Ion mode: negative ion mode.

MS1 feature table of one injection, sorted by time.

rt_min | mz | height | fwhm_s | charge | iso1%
16.46 | 198.867 | 2.1e1 | 7 | - | -
16.46 | 1209.849 | 1.6e1 | 4 | - | -
16.46 | 942.711 | 1.1e1 | 5 | - | -
16.46 | 805.636 | 4.7e1 | 8 | - | -
16.46 | 889.699 | 3.4e1 | 3 | - | -
16.46 | 782.440 | 2.7e1 | 4 | - | -
16.46 | 998.826 | 2.5e1 | 9 | - | -
16.46 | 926.214 | 2.0e1 | 4 | - | -
16.46 | 222.844 | 1.8e1 | 5 | - | -
16.47 | 452.336 | 5.1e1 | 4 | - | -
16.47 | 466.346 | 4.2e1 | 11 | - | -
16.47 | 763.585 | 3.8e1 | 5 | - | -
16.47 | 628.440 | 2.0e1 | 6 | - | -
16.48 | 669.515 | 4.7e1 | 9 | - | -
16.48 | 641.445 | 3.7e1 | 9 | - | -
16.48 | 783.425 | 2.6e1 | 4 | - | -
16.48 | 765.612 | 1.9e1 | 4 | - | -
16.48 | 283.782 | 1.7e1 | 3 | - | -
16.48 | 575.937 | 1.6e1 | 4 | - | -
16.48 | 913.682 | 1.4e1 | 6 | - | -
16.49 | 915.688 | 4.4e1 | 9 | - | -
16.49 | 1146.836 | 1.4e1 | 3 | - | -
16.50 | 424.343 | 3.1e1 | 2 | - | -
16.50 | 1131.827 | 2.6e1 | 4 | - | -
16.50 | 998.793 | 2.5e1 | 3 | - | -
16.50 | 482.343 | 1.5e1 | 5 | - | -
16.51 | 845.625 | 6.4e1 | 14 | - | -
16.51 | 1148.883 | 5.8e1 | 11 | - | -
16.51 | 485.294 | 5.1e1 | 5 | - | -
16.51 | 1000.821 | 2.8e1 | 6 | - | -
16.51 | 1159.825 | 2.6e1 | 4 | - | -
16.51 | 136.898 | 1.7e1 | 6 | - | -
16.52 | 1089.819 | 2.8e1 | 5 | - | -
16.52 | 916.692 | 2.5e1 | 16 | - | -
16.52 | 698.499 | 2.5e1 | 5 | - | -
16.52 | 1145.841 | 2.3e1 | 6 | - | -
16.52 | 1103.851 | 2.3e1 | 3 | - | -
16.52 | 1224.729 | 1.0e1 | 4 | - | -
16.53 | 395.272 | 3.2e1 | 4 | - | -
16.53 | 917.701 | 3.0e1 | 3 | - | -
16.53 | 576.445 | 2.7e1 | 5 | - | -
16.53 | 980.800 | 2.6e1 | 3 | - | -
16.53 | 883.713 | 1.9e1 | 4 | - | -
16.53 | 263.171 | 1.7e1 | 4 | - | -
16.54 | 642.469 | 2.0e1 | 13 | - | -
16.55 | 523.338 | 5.7e1 | 4 | - | -
16.55 | 437.344 | 4.5e1 | 8 | - | -
16.55 | 325.189 | 2.3e1 | 5 | - | -
16.55 | 216.856 | 1.9e1 | 4 | - | -
16.55 | 1012.805 | 1.5e1 | 5 | - | -
16.56 | 523.353 | 5.9e1 | 5 | - | -
16.56 | 201.860 | 3.2e1 | 8 | - | -
16.56 | 832.640 | 2.8e1 | 5 | - | -
16.56 | 1118.883 | 1.9e1 | 4 | - | -
16.57 | 965.803 | 5.5e1 | 4 | - | -
16.57 | 1035.776 | 3.5e1 | 4 | - | -
16.57 | 1011.788 | 2.5e1 | 4 | - | -
16.57 | 759.616 | 2.3e1 | 5 | - | -
16.57 | 681.529 | 2.0e1 | 4 | - | -
16.57 | 1013.793 | 1.9e1 | 6 | - | -
16.57 | 1239.960 | 1.4e1 | 5 | - | -
16.57 | 1077.817 | 2.8e1 | 7 | - | -
16.57 | 1226.899 | 1.9e1 | 6 | - | -
16.57 | 1047.786 | 1.7e1 | 4 | - | -
16.57 | 160.922 | 1.3e1 | 5 | - | -
16.58 | 889.683 | 4.2e1 | 3 | - | -
16.58 | 485.290 | 3.9e1 | 10 | - | -
16.58 | 263.165 | 2.0e1 | 3 | - | -
16.58 | 1196.850 | 2.0e1 | 4 | - | -
16.58 | 859.578 | 2.0e1 | 4 | - | -
16.58 | 1001.821 | 1.7e1 | 4 | - | -
16.59 | 873.682 | 1.9e1 | 5 | - | -
16.59 | 783.428 | 1.9e1 | 7 | - | -
16.59 | 1046.758 | 1.5e1 | 4 | - | -
16.59 | 1021.748 | 1.5e1 | 5 | - | -
16.60 | 1092.864 | 5.4e1 | 5 | - | -
16.60 | 997.801 | 4.6e1 | 6 | - | -
16.60 | 1165.836 | 2.0e1 | 3 | - | -
16.60 | 1177.850 | 1.7e1 | 7 | - | -
16.60 | 910.716 | 1.6e1 | 5 | - | -
16.61 | 1093.847 | 4.5e1 | 7 | - | -
16.61 | 872.675 | 1.9e1 | 10 | - | -
16.61 | 885.656 | 1.7e1 | 5 | - | -
16.62 | 125.933 | 3.5e1 | 9 | - | -
16.62 | 661.395 | 1.4e1 | 5 | - | -
16.63 | 293.183 | 4.8e1 | 6 | - | -
16.63 | 1116.843 | 2.0e1 | 5 | - | -
16.63 | 1169.843 | 1.9e1 | 3 | - | -
16.63 | 1137.834 | 3.3e1 | 4 | - | -
16.63 | 925.243 | 2.7e1 | 5 | - | -
16.63 | 469.367 | 2.4e1 | 4 | - | -
16.64 | 437.349 | 5.1e1 | 8 | - | -
16.64 | 1161.847 | 4.3e1 | 7 | - | -
16.64 | 395.278 | 3.4e1 | 3 | - | -
16.64 | 423.325 | 3.2e1 | 4 | - | -
16.64 | 993.755 | 1.9e1 | 4 | - | -
16.65 | 998.819 | 3.7e1 | 4 | - | -
16.65 | 890.699 | 3.0e1 | 5 | - | -
16.65 | 549.473 | 2.8e1 | 5 | - | -
16.65 | 1142.850 | 2.6e1 | 5 | - | -
16.65 | 943.680 | 2.3e1 | 4 | - | -
16.66 | 1063.794 | 5.5e1 | 5 | - | -
16.66 | 881.721 | 2.9e1 | 6 | - | -
16.66 | 713.180 | 2.8e1 | 10 | 1 | 73
16.66 | 905.696 | 2.3e1 | 6 | - | -
16.66 | 102.933 | 1.5e1 | 4 | - | -
16.67 | 832.628 | 2.8e1 | 3 | - | -
16.67 | 1140.826 | 1.5e1 | 5 | - | -
16.67 | 482.326 | 1.2e1 | 4 | - | -
16.68 | 670.509 | 3.4e1 | 8 | - | -
16.68 | 409.278 | 3.0e1 | 5 | - | -
16.68 | 1143.814 | 2.7e1 | 3 | - | -
16.68 | 1007.748 | 2.6e1 | 5 | 1 | 85
16.68 | 1254.906 | 1.8e1 | 5 | - | -
16.68 | 199.853 | 4.2e1 | 9 | - | -
16.68 | 627.441 | 3.7e1 | 8 | 1 | 47
16.68 | 699.493 | 3.4e1 | 3 | - | -
16.68 | 930.708 | 2.9e1 | 4 | - | -
16.68 | 967.810 | 2.7e1 | 3 | - | -
16.68 | 201.864 | 2.7e1 | 11 | - | -
16.68 | 882.726 | 2.6e1 | 14 | - | -
16.68 | 1009.792 | 2.1e1 | 5 | - | -
16.69 | 698.518 | 3.9e1 | 7 | - | -
16.69 | 1180.845 | 2.7e1 | 4 | - | -
16.69 | 681.510 | 2.0e1 | 5 | - | -
16.69 | 1027.786 | 2.0e1 | 6 | - | -
16.69 | 709.570 | 1.1e1 | 4 | - | -
16.70 | 1109.861 | 3.7e1 | 4 | - | -
16.70 | 925.233 | 3.5e1 | 13 | - | -
16.70 | 1013.794 | 3.0e1 | 4 | - | -
16.70 | 951.785 | 2.7e1 | 5 | - | -
16.70 | 918.688 | 1.8e1 | 4 | - | -
16.70 | 118.933 | 1.5e1 | 4 | - | -
16.71 | 1195.863 | 6.0e1 | 6 | 1 | 90
16.71 | 915.678 | 4.7e1 | 5 | - | -
16.71 | 293.187 | 4.5e1 | 8 | - | -
16.71 | 1050.782 | 3.6e1 | 4 | - | -
16.71 | 882.707 | 3.5e1 | 6 | - | -
16.71 | 1132.862 | 3.0e1 | 7 | - | -
16.71 | 1012.772 | 3.0e1 | 4 | - | -
16.71 | 1177.853 | 2.8e1 | 4 | - | -
16.71 | 764.577 | 2.3e1 | 6 | - | -
16.71 | 1051.805 | 2.1e1 | 8 | - | -
16.72 | 1117.837 | 5.1e1 | 13 | - | -
16.72 | 1103.847 | 4.6e1 | 6 | - | -
16.72 | 1196.882 | 4.1e1 | 6 | - | -
16.72 | 144.927 | 3.8e1 | 5 | - | -
16.72 | 1001.819 | 3.2e1 | 6 | - | -
16.72 | 1181.824 | 2.1e1 | 5 | - | -
16.72 | 1025.776 | 1.8e1 | 5 | - | -
16.72 | 1170.827 | 1.7e1 | 5 | - | -
16.72 | 1075.779 | 1.2e1 | 4 | - | -
16.73 | 466.350 | 5.5e1 | 6 | - | -
16.73 | 1078.810 | 4.2e1 | 2 | - | -
16.73 | 656.519 | 3.1e1 | 6 | - | -
16.73 | 641.455 | 3.0e1 | 4 | - | -
16.73 | 996.763 | 2.8e1 | 3 | - | -
16.73 | 1206.793 | 2.1e1 | 6 | - | -
16.73 | 943.709 | 4.7e1 | 13 | - | -
16.73 | 980.779 | 4.2e1 | 5 | - | -
16.73 | 1014.804 | 3.2e1 | 3 | - | -
16.73 | 1019.768 | 2.4e1 | 6 | - | -
16.73 | 1087.811 | 1.8e1 | 4 | - | -
16.73 | 222.843 | 1.3e1 | 7 | - | -
16.74 | 1128.817 | 2.9e1 | 5 | 1 | 103
16.74 | 1340.002 | 1.5e1 | 5 | - | -
16.75 | 831.624 | 4.6e1 | 5 | - | -
16.75 | 881.713 | 4.4e1 | 10 | - | -
16.75 | 1036.764 | 3.7e1 | 5 | - | -
16.75 | 509.344 | 3.1e1 | 6 | - | -
16.75 | 114.938 | 3.1e1 | 7 | - | -
16.75 | 1141.810 | 3.0e1 | 3 | - | -
16.75 | 1225.906 | 2.5e1 | 5 | - | -
16.75 | 1008.786 | 1.9e1 | 3 | - | -
16.75 | 952.765 | 1.8e1 | 8 | - | -
16.76 | 1093.832 | 6.4e1 | 5 | - | -
16.76 | 437.341 | 5.5e1 | 7 | - | -
16.76 | 1077.796 | 4.8e1 | 4 | - | -
16.76 | 1179.858 | 3.2e1 | 8 | - | -
16.76 | 1181.850 | 3.1e1 | 5 | - | -
16.76 | 871.669 | 2.9e1 | 5 | - | -
16.76 | 875.677 | 2.6e1 | 4 | - | -
16.76 | 424.341 | 2.5e1 | 3 | - | -
16.76 | 1219.836 | 1.7e1 | 5 | - | -
16.77 | 1136.845 | 4.9e1 | 9 | 1 | 109
16.77 | 909.731 | 4.7e1 | 7 | - | -
16.77 | 995.781 | 3.7e1 | 10 | - | -
16.77 | 807.641 | 3.3e1 | 14 | - | -
16.78 | 759.608 | 3.5e1 | 5 | - | -
16.78 | 481.341 | 2.9e1 | 5 | - | -
16.78 | 714.504 | 2.4e1 | 4 | - | -
16.78 | 911.730 | 2.0e1 | 3 | - | -
16.79 | 1109.879 | 5.4e1 | 7 | - | -
16.79 | 655.508 | 5.2e1 | 9 | - | -
16.79 | 699.515 | 3.8e1 | 5 | - | -
16.79 | 951.782 | 3.3e1 | 3 | - | -
16.79 | 1339.006 | 2.6e1 | 4 | - | -
16.79 | 438.347 | 1.8e1 | 7 | - | -
16.79 | 1049.796 | 5.7e1 | 17 | - | -
16.79 | 1078.796 | 3.8e1 | 3 | - | -
16.79 | 1143.845 | 3.7e1 | 8 | - | -
16.79 | 712.508 | 3.2e1 | 6 | - | -
16.79 | 1156.848 | 2.1e1 | 4 | - | -
16.79 | 1441.056 | 2.0e1 | 5 | - | -
16.79 | 833.612 | 1.8e1 | 4 | - | -
16.79 | 1061.800 | 1.8e1 | 5 | - | -
16.80 | 998.795 | 6.0e1 | 3 | - | -
16.80 | 924.706 | 3.7e1 | 6 | - | -
16.80 | 1205.807 | 2.4e1 | 4 | - | -
16.81 | 123.903 | 1.3e1 | 4 | - | -
16.82 | 1169.841 | 4.1e1 | 6 | - | -
16.82 | 872.693 | 2.5e1 | 4 | - | -
16.82 | 1176.865 | 2.3e1 | 4 | - | -
16.82 | 1235.831 | 1.4e1 | 5 | - | -
16.83 | 1123.866 | 5.7e1 | 7 | - | -
16.83 | 670.503 | 4.4e1 | 6 | - | -
16.83 | 899.703 | 3.5e1 | 6 | - | -
16.83 | 1255.917 | 3.0e1 | 6 | - | -
16.83 | 468.349 | 2.0e1 | 5 | - | -
16.83 | 1044.798 | 1.6e1 | 7 | - | -
16.84 | 713.496 | 6.1e1 | 7 | - | -
16.84 | 672.510 | 4.6e1 | 7 | - | -
16.84 | 905.645 | 3.4e1 | 5 | - | -
16.84 | 1138.860 | 3.3e1 | 5 | - | -
16.84 | 933.666 | 2.6e1 | 5 | - | -
16.84 | 932.714 | 2.4e1 | 3 | - | -
16.84 | 897.688 | 2.2e1 | 4 | - | -
16.84 | 479.336 | 6.3e1 | 7 | - | -
16.84 | 1179.847 | 5.6e1 | 7 | - | -
16.84 | 1117.847 | 5.5e1 | 4 | - | -
16.84 | 453.337 | 5.1e1 | 6 | - | -
16.84 | 1151.869 | 4.4e1 | 5 | - | -
16.84 | 1079.806 | 4.2e1 | 4 | - | -
16.84 | 944.710 | 3.5e1 | 3 | - | -
16.84 | 931.679 | 3.3e1 | 4 | - | -
16.84 | 1267.919 | 3.0e1 | 5 | 1 | 61
16.84 | 1020.765 | 2.6e1 | 6 | - | -
16.84 | 1022.746 | 2.2e1 | 4 | - | -
16.84 | 125.933 | 2.2e1 | 12 | - | -
16.84 | 1352.993 | 2.2e1 | 5 | - | -
16.84 | 1209.890 | 1.9e1 | 5 | - | -
16.84 | 201.862 | 1.8e1 | 3 | - | -
16.84 | 182.990 | 1.6e1 | 5 | - | -
16.85 | 713.488 | 5.7e1 | 7 | - | -
16.85 | 627.437 | 5.4e1 | 8 | - | -
16.85 | 909.742 | 5.3e1 | 5 | - | -
16.85 | 763.581 | 5.2e1 | 17 | - | -
16.85 | 1011.795 | 4.9e1 | 7 | 1 | 78
16.85 | 759.626 | 4.2e1 | 4 | - | -
16.85 | 977.728 | 3.9e1 | 5 | - | -
16.85 | 563.442 | 3.8e1 | 9 | - | -
16.85 | 1066.766 | 3.4e1 | 6 | - | -
16.85 | 793.617 | 3.1e1 | 5 | - | -
16.85 | 1101.833 | 3.0e1 | 8 | - | -
16.85 | 1027.788 | 2.5e1 | 5 | - | -
16.85 | 681.514 | 2.2e1 | 3 | - | -
16.86 | 655.504 | 6.4e1 | 8 | - | -
16.86 | 1161.849 | 6.3e1 | 6 | - | -
16.86 | 1049.783 | 6.3e1 | 5 | 1 | 68
16.86 | 871.672 | 4.6e1 | 9 | 1 | 59
16.86 | 383.197 | 4.3e1 | 3 | - | -
16.86 | 1142.830 | 3.8e1 | 5 | - | -
16.86 | 1175.858 | 3.7e1 | 4 | - | -
16.86 | 790.568 | 3.7e1 | 10 | - | -
16.86 | 1139.833 | 3.3e1 | 7 | - | -
16.86 | 1160.825 | 2.8e1 | 6 | - | -
16.86 | 949.742 | 1.9e1 | 5 | - | -
16.87 | 874.686 | 5.8e1 | 9 | - | -
16.87 | 919.685 | 5.6e1 | 5 | - | -
16.87 | 1225.893 | 3.7e1 | 6 | - | -
16.87 | 1153.815 | 3.5e1 | 4 | - | -
16.87 | 1440.035 | 2.8e1 | 9 | 1 | 72
16.87 | 1088.797 | 2.1e1 | 9 | - | -
16.87 | 1026.800 | 2.0e1 | 3 | - | -
16.87 | 791.556 | 1.9e1 | 4 | - | -
16.87 | 753.531 | 1.7e1 | 6 | - | -
16.88 | 699.507 | 5.8e1 | 8 | - | -
16.88 | 885.694 | 5.2e1 | 9 | - | -
16.88 | 1142.850 | 3.2e1 | 5 | - | -
16.88 | 991.749 | 2.9e1 | 8 | - | -
16.88 | 993.752 | 2.7e1 | 6 | - | -
16.88 | 937.733 | 2.6e1 | 6 | - | -
16.88 | 1254.907 | 2.5e1 | 5 | - | -
16.88 | 1102.821 | 2.4e1 | 3 | - | -
16.88 | 1271.882 | 1.8e1 | 4 | - | -
16.89 | 1123.846 | 6.4e1 | 3 | - | -
16.89 | 807.625 | 4.4e1 | 4 | - | -
16.89 | 983.789 | 4.3e1 | 4 | - | -
16.89 | 1007.759 | 3.4e1 | 5 | 1 | 75
16.89 | 996.797 | 3.2e1 | 6 | - | -
16.89 | 1130.836 | 2.9e1 | 8 | - | -
16.90 | 1077.794 | 5.7e1 | 6 | - | -
16.90 | 930.715 | 5.1e1 | 8 | - | -
16.90 | 1138.845 | 4.5e1 | 5 | - | -
16.90 | 1023.788 | 2.6e1 | 5 | - | -
16.90 | 1339.009 | 2.4e1 | 6 | - | -
16.90 | 922.679 | 2.1e1 | 6 | - | -
16.90 | 1065.782 | 5.3e1 | 8 | - | -
16.90 | 693.527 | 4.4e1 | 8 | - | -
16.90 | 1127.852 | 4.3e1 | 20 | - | -
16.90 | 985.787 | 4.1e1 | 8 | - | -
16.90 | 1178.873 | 2.6e1 | 4 | - | -
16.90 | 717.564 | 2.1e1 | 3 | - | -
16.91 | 1151.843 | 4.3e1 | 6 | - | -
16.91 | 1158.822 | 3.5e1 | 3 | - | -
16.91 | 1209.873 | 2.6e1 | 7 | - | -
16.91 | 642.465 | 2.6e1 | 3 | - | -
16.91 | 701.511 | 2.2e1 | 3 | - | -
16.92 | 1078.813 | 5.3e1 | 5 | - | -
16.92 | 980.773 | 5.2e1 | 3 | - | -
16.92 | 883.681 | 4.5e1 | 10 | - | -
16.92 | 1141.811 | 3.7e1 | 7 | - | -
16.92 | 885.666 | 3.5e1 | 4 | 1 | 78
16.93 | 1226.868 | 3.4e1 | 5 | - | -
16.93 | 725.504 | 3.0e1 | 6 | - | -
16.93 | 1116.808 | 3.0e1 | 4 | - | -
16.93 | 847.653 | 2.6e1 | 3 | - | -
16.93 | 895.744 | 1.6e1 | 6 | - | -
16.94 | 899.664 | 3.5e1 | 3 | - | -
16.94 | 1056.773 | 2.9e1 | 4 | - | -
16.94 | 1352.031 | 2.4e1 | 6 | - | -
16.95 | 927.701 | 2.3e1 | 3 | - | -
16.95 | 994.762 | 2.3e1 | 6 | - | -
16.95 | 712.508 | 2.2e1 | 8 | - | -
16.95 | 1228.865 | 1.6e1 | 7 | - | -
16.95 | 1282.916 | 1.6e1 | 3 | - | -
16.95 | 806.617 | 6.4e1 | 5 | 1 | 60
16.95 | 613.459 | 3.7e1 | 5 | - | -
16.95 | 882.723 | 3.2e1 | 3 | - | -
16.95 | 701.519 | 1.6e1 | 6 | - | -
16.96 | 599.371 | 5.8e1 | 4 | - | -
16.96 | 890.690 | 3.9e1 | 5 | - | -
16.96 | 713.187 | 3.1e1 | 13 | - | -
16.96 | 1171.823 | 3.1e1 | 8 | - | -
16.96 | 1170.848 | 2.2e1 | 4 | - | -
16.97 | 144.927 | 3.4e1 | 13 | - | -
16.97 | 1110.865 | 3.1e1 | 8 | - | -
16.97 | 695.535 | 2.6e1 | 6 | - | -
16.97 | 1250.820 | 1.4e1 | 3 | - | -
16.98 | 670.514 | 6.2e1 | 10 | - | -
16.98 | 1163.850 | 4.6e1 | 11 | - | -
16.98 | 1180.873 | 4.3e1 | 7 | - | -
16.98 | 125.929 | 2.1e1 | 4 | - | -
16.99 | 1077.806 | 5.6e1 | 4 | - | -
16.99 | 875.676 | 3.9e1 | 5 | - | -
16.99 | 1151.876 | 3.6e1 | 4 | - | -
17.00 | 679.419 | 6.3e1 | 3 | - | -
17.00 | 1152.861 | 3.3e1 | 4 | - | -
17.01 | 1011.788 | 6.4e1 | 17 | - | -
17.01 | 1047.768 | 4.4e1 | 12 | - | -
17.01 | 951.785 | 4.3e1 | 10 | - | -
17.02 | 1131.859 | 6.4e1 | 4 | 1 | 85
17.02 | 806.637 | 5.0e1 | 6 | - | -
17.02 | 485.297 | 4.5e1 | 5 | - | -
17.02 | 1066.794 | 4.4e1 | 7 | - | -
17.02 | 819.555 | 2.7e1 | 4 | - | -
17.03 | 943.708 | 5.3e1 | 13 | - | -
17.03 | 1115.835 | 3.7e1 | 4 | 1 | 105
17.03 | 599.382 | 3.6e1 | 4 | - | -
17.03 | 1155.850 | 3.2e1 | 5 | - | -
17.04 | 759.613 | 5.2e1 | 16 | 1 | 52
17.04 | 671.514 | 5.2e1 | 6 | - | -
17.04 | 1145.862 | 5.2e1 | 4 | 1 | 79
17.04 | 1139.841 | 4.5e1 | 5 | 1 | 71
17.04 | 1159.852 | 4.5e1 | 4 | - | -
17.04 | 641.452 | 4.4e1 | 2 | - | -
17.04 | 978.722 | 4.3e1 | 6 | - | -
17.04 | 890.707 | 4.0e1 | 6 | - | -
17.04 | 395.264 | 3.9e1 | 3 | - | -
17.04 | 882.715 | 3.5e1 | 5 | - | -
17.04 | 1027.818 | 2.7e1 | 6 | - | -
17.04 | 912.707 | 2.3e1 | 5 | - | -
17.05 | 1179.850 | 6.4e1 | 16 | 1 | 77
17.05 | 789.569 | 5.3e1 | 8 | - | -
17.05 | 655.504 | 5.2e1 | 11 | - | -
17.05 | 829.618 | 4.7e1 | 4 | - | -
17.05 | 924.716 | 4.6e1 | 10 | - | -
17.05 | 1253.906 | 4.4e1 | 7 | - | -
17.05 | 996.771 | 4.2e1 | 4 | - | -
17.05 | 1171.864 | 3.4e1 | 4 | - | -
17.05 | 1085.823 | 2.9e1 | 5 | - | -
17.05 | 114.937 | 2.5e1 | 5 | - | -
17.05 | 1028.801 | 2.5e1 | 5 | - | -
17.05 | 409.282 | 2.1e1 | 5 | - | -
17.06 | 967.786 | 6.2e1 | 14 | - | -
17.06 | 1001.788 | 6.0e1 | 6 | - | -
17.06 | 845.619 | 5.5e1 | 13 | - | -
17.06 | 627.456 | 5.2e1 | 8 | - | -
17.06 | 832.623 | 5.0e1 | 7 | - | -
17.06 | 1163.851 | 4.9e1 | 3 | 1 | 71
17.06 | 613.450 | 4.8e1 | 6 | - | -
17.06 | 1226.897 | 4.7e1 | 11 | 1 | 56
17.06 | 1212.874 | 4.3e1 | 6 | - | -
17.06 | 1101.822 | 4.3e1 | 5 | 1 | 92
17.06 | 1211.900 | 4.2e1 | 6 | - | -
17.06 | 945.699 | 3.5e1 | 6 | - | -
17.06 | 1130.856 | 3.5e1 | 6 | - | -
17.06 | 1338.004 | 3.2e1 | 2 | - | -
17.06 | 1043.764 | 2.9e1 | 5 | - | -
17.06 | 672.506 | 2.4e1 | 4 | - | -
